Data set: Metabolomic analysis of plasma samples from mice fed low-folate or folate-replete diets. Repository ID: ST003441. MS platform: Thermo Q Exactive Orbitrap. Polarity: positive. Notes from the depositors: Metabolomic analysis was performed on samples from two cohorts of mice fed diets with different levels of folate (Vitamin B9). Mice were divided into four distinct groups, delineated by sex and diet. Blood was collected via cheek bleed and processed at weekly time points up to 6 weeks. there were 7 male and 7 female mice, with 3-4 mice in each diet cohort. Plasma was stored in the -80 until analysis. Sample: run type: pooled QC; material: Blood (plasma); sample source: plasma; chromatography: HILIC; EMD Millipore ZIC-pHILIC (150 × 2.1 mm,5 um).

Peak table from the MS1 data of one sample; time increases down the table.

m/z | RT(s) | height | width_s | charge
932.702 | 1083 | 1.5e5 | 9 | -
173.154 | 1083 | 1.4e5 | 482 | -
709.782 | 1083 | 1.4e5 | 22 | -
727.819 | 1083 | 1.3e5 | 21 | -
864.783 | 1083 | 1.3e5 | 25 | -
413.265 | 1083 | 1.3e5 | 31 | -
601.847 | 1083 | 1.2e5 | 13 | -
464.856 | 1083 | 1.2e5 | 13 | -
773.754 | 1083 | 1.2e5 | 14 | -
235.128 | 1083 | 8.7e4 | 8 | -
559.855 | 1083 | 8.4e4 | 6 | -
380.899 | 1084 | 3.7e5 | 12 | -
256.059 | 1084 | 3.3e5 | 25 | -
711.755 | 1084 | 3.1e5 | 25 | -
561.828 | 1084 | 2.9e5 | 26 | -
742.756 | 1084 | 2.7e5 | 16 | -
928.755 | 1084 | 2.4e5 | 15 | -
550.838 | 1084 | 2.1e5 | 19 | -
594.802 | 1084 | 2.0e5 | 27 | -
802.782 | 1084 | 2.0e5 | 14 | -
667.792 | 1084 | 1.9e5 | 22 | -
685.827 | 1084 | 1.6e5 | 13 | -
234.927 | 1084 | 1.5e5 | 15 | -
316.188 | 1084 | 1.1e5 | 37 | -
941.717 | 1084 | 1.0e5 | 13 | -
234.823 | 1084 | 9.0e4 | 12 | -
248.931 | 1084 | 7.9e4 | 6 | -
128.947 | 1085 | 4.0e5 | 16 | -
625.787 | 1085 | 3.0e5 | 21 | -
519.839 | 1085 | 2.7e5 | 12 | -
382.878 | 1085 | 1.7e5 | 14 | -
954.681 | 1085 | 1.6e5 | 23 | -
128.941 | 1085 | 1.5e5 | 14 | -
128.968 | 1085 | 1.5e5 | 14 | -
689.773 | 1085 | 1.3e5 | 6 | -
447.347 | 1085 | 1.2e5 | 50 | -
919.736 | 1085 | 1.2e5 | 9 | -
615.812 | 1085 | 7.1e4 | 14 | -
645.810 | 1086 | 2.1e5 | 21 | -
140.972 | 1086 | 2.0e5 | 25 | -
740.783 | 1086 | 1.4e5 | 20 | -
888.738 | 1086 | 1.0e5 | 23 | -
208.002 | 1086 | 8.7e4 | 26 | -
126.055 | 1086 | 8.1e4 | 119 | -
128.993 | 1088 | 4.9e5 | 9 | -
194.115 | 1088 | 4.1e5 | 32 | -
581.837 | 1088 | 2.2e5 | 27 | -
855.765 | 1088 | 1.6e5 | 20 | -
128.970 | 1088 | 1.4e5 | 13 | -
202.180 | 1089 | 2.1e5 | 311 | -
110.071 | 1089 | 5.6e4 | 15 | -
236.073 | 1090 | 3.9e5 | 178 | -
149.060 | 1090 | 9.2e4 | 101 | -
445.164 | 1090 | 6.3e4 | 13 | -
115.075 | 1090 | 5.8e4 | 7 | -
331.002 | 1091 | 6.5e4 | 112 | -
142.098 | 1091 | 6.0e4 | 112 | -
237.196 | 1092 | 6.0e4 | 87 | -
250.178 | 1093 | 1.2e5 | 37 | -
84.911 | 1095 | 6.0e4 | 7 | -
748.763 | 1097 | 7.8e4 | 10 | -
272.033 | 1097 | 5.6e4 | 43 | -
167.034 | 1097 | 5.1e4 | 11 | -
597.805 | 1098 | 8.2e4 | 6 | -
140.118 | 1098 | 7.3e4 | 117 | -
650.787 | 1098 | 5.8e4 | 8 | -
228.007 | 1099 | 2.9e5 | 25 | -
536.837 | 1099 | 2.4e5 | 11 | -
470.865 | 1099 | 2.3e5 | 11 | -
642.800 | 1099 | 1.6e5 | 10 | -
576.829 | 1099 | 1.1e5 | 11 | -
408.890 | 1099 | 7.6e4 | 9 | -
620.818 | 1099 | 7.4e4 | 10 | -
323.907 | 1099 | 6.7e4 | 9 | -
682.791 | 1099 | 5.5e4 | 10 | -
491.841 | 1099 | 5.4e4 | 6 | -
364.900 | 1101 | 4.2e5 | 11 | -
430.872 | 1101 | 3.6e5 | 11 | -
192.965 | 1101 | 2.0e5 | 11 | -
218.944 | 1101 | 8.7e4 | 7 | -
598.837 | 1101 | 7.6e4 | 6 | -
626.827 | 1101 | 6.9e4 | 6 | -
112.980 | 1102 | 5.6e5 | 16 | -
308.934 | 1102 | 1.5e5 | 9 | -
414.898 | 1102 | 1.5e5 | 10 | -
348.927 | 1102 | 1.4e5 | 10 | -
520.863 | 1102 | 1.0e5 | 9 | -
454.891 | 1102 | 9.7e4 | 9 | -
182.949 | 1102 | 8.2e4 | 19 | -
524.821 | 1102 | 7.1e4 | 6 | -
440.838 | 1102 | 6.4e4 | 12 | -
418.856 | 1102 | 6.2e4 | 7 | -
220.182 | 1102 | 5.1e4 | 26 | -
81.045 | 1102 | 5.0e4 | 22 | -
250.892 | 1103 | 4.8e5 | 12 | -
396.848 | 1103 | 2.9e5 | 16 | -
398.925 | 1103 | 7.0e4 | 5 | -
334.874 | 1103 | 6.8e4 | 9 | -
332.953 | 1103 | 5.6e4 | 6 | -
135.096 | 1103 | 4.9e4 | 28 | -
